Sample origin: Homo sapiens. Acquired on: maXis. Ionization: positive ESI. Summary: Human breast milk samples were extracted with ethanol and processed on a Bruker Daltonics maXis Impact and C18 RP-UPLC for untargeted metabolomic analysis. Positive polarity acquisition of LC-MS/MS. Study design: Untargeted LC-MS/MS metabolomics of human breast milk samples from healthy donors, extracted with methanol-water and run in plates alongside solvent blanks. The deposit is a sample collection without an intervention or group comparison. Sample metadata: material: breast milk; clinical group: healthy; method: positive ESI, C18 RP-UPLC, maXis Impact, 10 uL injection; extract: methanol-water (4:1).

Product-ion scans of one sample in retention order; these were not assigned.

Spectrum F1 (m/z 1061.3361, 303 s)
strong (>30%): 226.117 183.149 211.143 340.159 410.240
medium (5-30%): 198.123 436.255 453.247 367.236 268.166 566.326 776.467 938.984 846.436 889.543 938.487 480.315 339.202 323.171 677.394 584.309 226.155 890.553 366.137 636.302 169.132 683.369 598.301 697.366 227.106 227.117 282.178 942.486 197.128 312.166 344.194

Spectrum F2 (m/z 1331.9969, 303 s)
strong (>30%): 226.118 345.177 436.257 211.143 183.149
medium (5-30%): 198.122 780.425 346.178 410.241 408.263 245.131 268.169 227.121 367.233 261.122 566.327 437.261 1143.628 687.386 168.064 340.159 217.135 437.213 136.078 453.245 169.134 578.303 274.094 323.176 550.326 663.383 204.088 721.412 344.196 677.395 184.152

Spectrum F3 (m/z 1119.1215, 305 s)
strong (>30%): 226.119 183.149 345.176 436.252 211.143
medium (5-30%): 198.124 323.170 410.240 453.248 226.152 470.246 511.286 598.302 624.370 169.096 354.176 197.127 422.238 227.119 408.258 120.079 339.204 233.126 268.162 327.167 212.140 261.123 473.251 217.132 110.072 873.557 243.143 366.137 215.139 847.461 282.179

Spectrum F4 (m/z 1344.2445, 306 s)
strong (>30%): 438.234 226.118
medium (5-30%): 323.169 436.252 439.239 327.165 282.181 268.165 410.237 624.368 198.124 211.144 453.247 511.285 341.180 110.075 169.134 367.234 1059.618 381.214 371.223 183.146 324.172 721.420 470.238 324.226 606.360 169.095 598.295 1060.607 679.409 305.160 551.317 438.316 227.117 129.106

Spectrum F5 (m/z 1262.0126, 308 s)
strong (>30%): 226.117 436.255 211.144 183.148 624.368 203.120
medium (5-30%): 511.288 323.171 1059.622 598.300 155.117 327.164 438.306 470.242 1143.651 862.471 354.177 231.115 946.535 507.218 198.124 440.248 197.127 452.286 310.213 342.183 408.258 339.200 169.132 1144.650 1066.627 625.368 525.338 697.366 905.491 453.244

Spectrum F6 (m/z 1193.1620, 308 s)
strong (>30%): 226.118 436.257 211.142 458.258
medium (5-30%): 323.169 183.147 286.138 381.213 268.131 399.228 1059.620 1143.644 511.285 862.482 507.224 470.243 327.171 185.094 598.300 212.147 410.237 268.165 487.255 339.200 663.414 354.177 784.939 624.370 1060.582 356.195 437.255 453.252 294.179 1060.617 371.226 440.247

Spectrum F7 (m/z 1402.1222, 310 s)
strong (>30%): 226.117 436.251 183.149
medium (5-30%): 1059.614 511.288 198.123 624.370 211.143 323.172 470.240 197.128 437.254 367.233 339.199 422.240 453.241 345.169 598.303 946.536 203.118 327.165 862.471 309.153 408.260 227.120 340.158 676.451 169.103 473.248 226.152 388.166 525.330 480.316 697.375 138.054 438.297

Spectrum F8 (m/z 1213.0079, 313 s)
strong (>30%): 226.119 211.142 367.234 566.327 436.256 183.149
medium (5-30%): 198.124 572.329 410.241 453.245 268.164 1143.652 282.182 227.177 862.481 624.374 578.299 323.172 339.204 169.097 480.319 169.133 197.126 340.162 625.374 212.145 511.283 354.176 345.175 697.377 437.255 598.299 261.122 473.238 324.227 889.539

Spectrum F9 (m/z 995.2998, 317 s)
strong (>30%): 226.119 183.149 211.143 436.256
medium (5-30%): 323.173 198.123 453.242 624.370 410.237 566.328 226.153 340.163 354.174 227.117 697.365 268.169 282.180 598.303 408.256 862.478 169.134 101.072 327.164 136.075 115.088 261.125 578.301 911.497 233.127 473.241 396.221 889.537 511.288 217.133 729.410 507.227

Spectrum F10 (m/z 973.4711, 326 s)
strong (>30%): 226.117 211.144 183.148
medium (5-30%): 323.170 436.256 197.129 453.241 227.120 318.144 511.289 245.126 354.177 233.125 507.225 624.370 598.312 101.072 86.097 410.237 862.461 136.078 205.115 324.230 243.147 261.121 889.538 535.322 922.464 372.157 425.249 310.209 470.247 260.104 327.160 422.234 448.230

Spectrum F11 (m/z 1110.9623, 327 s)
strong (>30%): 226.117 211.143 183.149 268.164
medium (5-30%): 436.253 197.131 453.240 129.102 367.237 578.294 110.072 257.119 572.833 282.178 136.077 169.130 572.328 465.208 207.121 226.155 410.241 507.231 169.098 309.158 345.175 318.146 440.251 324.235 566.323 354.178 339.236 437.248 323.169 712.403 227.120 325.188

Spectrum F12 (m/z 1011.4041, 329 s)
strong (>30%): 226.118 183.147 211.144 198.124
medium (5-30%): 110.073 473.245 245.130 410.237 169.134 598.302 268.167 323.174 227.103 217.129 453.249 169.094 566.328 136.073 436.253 570.288 340.164 511.290 339.201 197.126 233.128 408.265 423.249 663.388 205.121 578.300 918.484 368.228 625.374 862.475 519.783 683.396

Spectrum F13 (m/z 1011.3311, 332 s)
strong (>30%): 226.118 211.142 354.175 436.257 323.167
medium (5-30%): 473.238 110.072 340.186 169.096 120.082 183.146 493.268 217.133 480.318 697.369 511.279 227.101 226.151 200.138 367.234 776.473 169.132 334.185 598.300 437.219 339.231 199.105 457.256 507.306 453.248 624.367 578.284 209.093 201.126 261.122 198.127

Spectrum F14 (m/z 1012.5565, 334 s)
strong (>30%): 226.117 211.143 183.149
medium (5-30%): 436.248 120.081 198.124 323.167 245.127 169.094 565.313 410.232 209.093 197.131 550.315 367.235 337.150 405.227 110.070 227.108 169.130 200.107 339.201 344.203 181.095 243.143 268.168 677.394 257.122 282.180 368.238 392.192 624.380 286.139 570.295 453.257 578.297

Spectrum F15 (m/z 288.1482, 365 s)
strong (>30%): 265.131
medium (5-30%): 247.120 229.111 266.134 283.147 211.101 248.127
weak (<5%): 176.037 230.111 270.126 245.073 173.017 178.977 244.076 145.020 251.117 153.019 99.003 170.985 259.108 150.963 284.150 127.039 199.058 116.998 198.051 200.139 210.879 267.134

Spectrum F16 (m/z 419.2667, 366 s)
strong (>30%): 265.131 247.120
medium (5-30%): 229.110 211.100 266.134 283.140 248.125
weak (<5%): 230.115 267.137 419.268

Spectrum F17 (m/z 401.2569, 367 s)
strong (>30%): 265.131 247.120
medium (5-30%): 229.110 266.133 211.099 283.147 248.123 249.157
weak (<5%): 267.132 230.111 385.283

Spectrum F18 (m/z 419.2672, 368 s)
strong (>30%): 265.131 247.121
medium (5-30%): 229.111 211.101 248.126 283.142 266.137
weak (<5%): 284.147 419.266 401.251

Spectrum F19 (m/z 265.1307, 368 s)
strong (>30%): 265.131 247.121 229.111
medium (5-30%): 211.102 248.121
weak (<5%): 230.108 231.111 191.036 247.266 212.103 233.109 136.088 156.892 133.101 223.099 227.993 230.143

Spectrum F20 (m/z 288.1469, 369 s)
strong (>30%): 247.121 265.133
medium (5-30%): 211.100 229.109 266.134 283.152 131.008 148.965 128.965 248.127 265.058 158.991 268.079 214.156 184.111 251.927 206.193 207.087 130.931 251.114 251.196
weak (<5%): 97.968 152.108 187.060 230.109 146.994 275.150 167.139

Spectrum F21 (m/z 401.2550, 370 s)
strong (>30%): 265.131 247.121
medium (5-30%): 211.100 266.135 283.142 248.125 339.222 249.151 184.964 157.071 116.963 212.104 385.176 249.125 305.152 288.990 368.262 181.036 186.964 189.025 217.000 229.108 287.017 173.132 301.055 284.151 192.889 321.087 105.036 359.271 373.292 375.049 241.035 193.992

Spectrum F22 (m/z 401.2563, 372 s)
strong (>30%): 265.130 247.123 283.141
medium (5-30%): 211.102 229.111 249.151 247.088 266.140 399.256 131.975 248.125 373.057 215.085 226.982 248.009 313.214 218.793 233.076 333.942 289.939 230.113 210.946
weak (<5%): 215.025 339.219 386.182

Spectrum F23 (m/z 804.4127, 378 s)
strong (>30%): 339.289 558.319
medium (5-30%): 220.037 559.318 340.294 588.328 184.073 540.303 188.090 124.079 606.333 152.073 777.405 480.314 589.247 453.240 786.392 276.063 573.800 243.124 535.487 560.310 483.244 308.830 324.083 456.301 325.011 262.125 357.084 770.408 202.023 185.079 297.081 572.392 342.032 496.257

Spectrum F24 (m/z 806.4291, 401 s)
strong (>30%): 341.305 560.333 561.335
medium (5-30%): 152.069 342.308 590.342 542.325 220.037 806.429 543.321 482.321 770.420 140.070 188.091 294.075
weak (<5%): 591.354 608.357 343.309 184.077 368.155 563.336 562.341 170.077 276.066 250.048 483.330 788.437 199.128 771.411 644.391 110.059 95.078 421.327 98.041 123.060 602.940

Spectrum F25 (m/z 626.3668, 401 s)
strong (>30%): 623.029 339.289 624.035
medium (5-30%): 572.326 340.295 154.087 554.321 136.074 234.053 172.098 477.985 541.008 622.029 573.331 559.011 478.989 308.093
weak (<5%): 216.040 352.966 540.000 457.988 331.946 393.986 287.953 455.987 339.355 447.514 235.048 332.958 314.064 206.969 177.018 504.181 290.083 95.088 457.215

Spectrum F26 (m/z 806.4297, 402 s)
strong (>30%): 341.306 560.333
medium (5-30%): 561.339 542.318 152.070 342.306 188.090 590.347 608.353 170.080 220.045 806.429 573.351 122.062 140.073
weak (<5%): 562.354 134.060 609.347 224.110 591.349 748.955 646.382 350.143 544.336 697.240 309.202 590.119 432.661 190.102 788.417 771.397 383.695 475.217 788.077 169.097 294.068

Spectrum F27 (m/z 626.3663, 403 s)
strong (>30%): 623.035 339.285
medium (5-30%): 624.032 572.328 554.317 234.055 541.008 136.076 622.027 340.287 542.004 573.337 395.966 478.990
weak (<5%): 477.994 457.006 491.181 243.136 416.970 265.255 476.992 623.122 559.019 308.093 392.968 352.957 457.206 136.104 540.027 333.959 121.105 125.991 170.895 475.214 482.819 493.143

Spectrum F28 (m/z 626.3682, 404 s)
strong (>30%): 623.032 624.035 339.290
medium (5-30%): 572.333 154.088 541.007 478.994 234.050 340.295 172.096 622.024 540.005 573.334
weak (<5%): 476.991 136.074 109.102 413.973 556.347 272.938 245.929 623.284 329.979 477.990 290.923 398.973 165.077 545.056 219.025 466.708 573.374 520.139 273.023 414.981 118.073 555.316 569.055

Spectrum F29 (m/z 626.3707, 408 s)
strong (>30%): 623.031 624.034
medium (5-30%): 339.292 541.010 573.343
weak (<5%): 478.991 622.035 542.019 247.936 476.992 265.248 154.083 572.326 254.928 329.150 448.226 404.430 413.968 83.092 216.044 457.985 172.097 554.332 290.990 198.057 234.048 524.247 508.276 335.262 558.016 373.958 561.017 209.906 340.781 560.030 274.923

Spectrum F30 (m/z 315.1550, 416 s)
strong (>30%): 275.154
medium (5-30%): 257.140 293.164 239.128 276.148 291.126 311.171 271.108 189.008 294.163
weak (<5%): 275.281 105.032 277.190 295.163 83.090 269.077 150.064 255.105 134.995 258.143 150.963 140.003 158.932 143.083 170.993 205.070 149.057 95.087 255.236 98.982 243.067 241.169 116.995 148.986 116.982 243.133

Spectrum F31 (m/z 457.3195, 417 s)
strong (>30%): 275.153 293.163
medium (5-30%): 257.142 239.132 276.155 311.173 277.185
weak (<5%): 294.168 258.145 277.156

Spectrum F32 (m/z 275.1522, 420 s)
strong (>30%): 275.153 239.133
medium (5-30%): 257.144
weak (<5%): 258.147 123.011 259.179 197.091 216.114 152.042 261.149 165.077 242.223 195.049 230.246 218.126 257.231 240.130 168.083 91.054 229.198 245.993 217.122 257.094 137.016 259.135

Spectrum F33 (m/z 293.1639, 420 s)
strong (>30%): 275.151 293.163 257.141 239.131
medium (5-30%): 276.157 240.139
weak (<5%): 258.151 155.039 159.030 205.071 121.068 152.925 172.091 177.108 157.048 211.097 231.053 274.121 158.020 200.067 257.245 234.110 263.033 275.312

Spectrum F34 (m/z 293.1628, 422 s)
strong (>30%): 275.151 293.165 257.139
medium (5-30%): 239.133 276.157 240.131
weak (<5%): 172.951 194.073 264.170 161.059 277.161 190.971 108.087 174.984 184.030 179.063 147.012 173.129 287.787 158.927 201.040 275.326 262.916 123.010 234.080

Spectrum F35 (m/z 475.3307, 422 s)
strong (>30%): 275.153 293.161
medium (5-30%): 257.141 276.156 239.131 311.178
weak (<5%): 277.152 294.165 257.107 201.034 191.023 240.100 377.135 459.220 439.306 257.174 457.312 100.984 171.012

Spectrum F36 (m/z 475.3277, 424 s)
strong (>30%): 275.153 293.165
medium (5-30%): 257.139 276.153 239.126 311.183 277.150 135.103 170.083 211.002 419.200
weak (<5%): 186.939 306.101 298.058 195.006 253.103 272.099 189.022 363.174 427.052 215.019 190.959 196.936 271.979 294.167

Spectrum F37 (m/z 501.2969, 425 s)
strong (>30%): 461.263 341.305
medium (5-30%): 477.231 495.240 308.944 195.002 443.255 459.215 478.233 326.953 364.971 290.935 462.268 190.960 246.990 120.967
weak (<5%): 381.300 210.968 342.304 346.958 270.927 496.236 154.940 228.981 460.230 479.247 172.949 359.244 247.992 176.991 192.956 439.218 341.234 136.930 145.996 272.933

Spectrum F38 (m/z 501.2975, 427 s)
strong (>30%): 461.262 341.304 443.250
medium (5-30%): 477.230 495.239 462.268 381.295 459.215 195.003 308.945 228.979 190.960 145.998
weak (<5%): 290.940 180.007 326.965 246.986 210.970 363.291 364.967 97.101 478.230 136.925 339.219 339.302 154.967 179.966 365.156 138.983 145.013 261.020 181.975 83.084 404.212 461.091 161.095

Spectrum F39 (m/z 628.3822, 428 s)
strong (>30%): 341.303
medium (5-30%): 154.085 574.359 234.054 342.311 136.075 557.346 172.091 190.110 155.086 575.343 623.041 375.153 137.078 290.075
weak (<5%): 441.053 338.892 556.371 455.733 322.053 124.998 122.061 505.245 115.079 172.132 345.963 269.980 618.782 319.685 104.112 626.287 285.278 191.109 613.141 110.059 422.810

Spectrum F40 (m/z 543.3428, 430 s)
strong (>30%): 487.279
medium (5-30%): 104.108 341.304 488.282 229.083 184.070
weak (<5%): 495.246 146.977 475.214 318.170 418.819 436.831 228.991 282.156 147.985 257.158 465.230 258.083 133.096 393.138 258.018 303.191 151.977 458.192 462.387 523.419 223.973 359.103 249.035 283.154 363.655 374.193 443.272 477.228 445.271 231.008
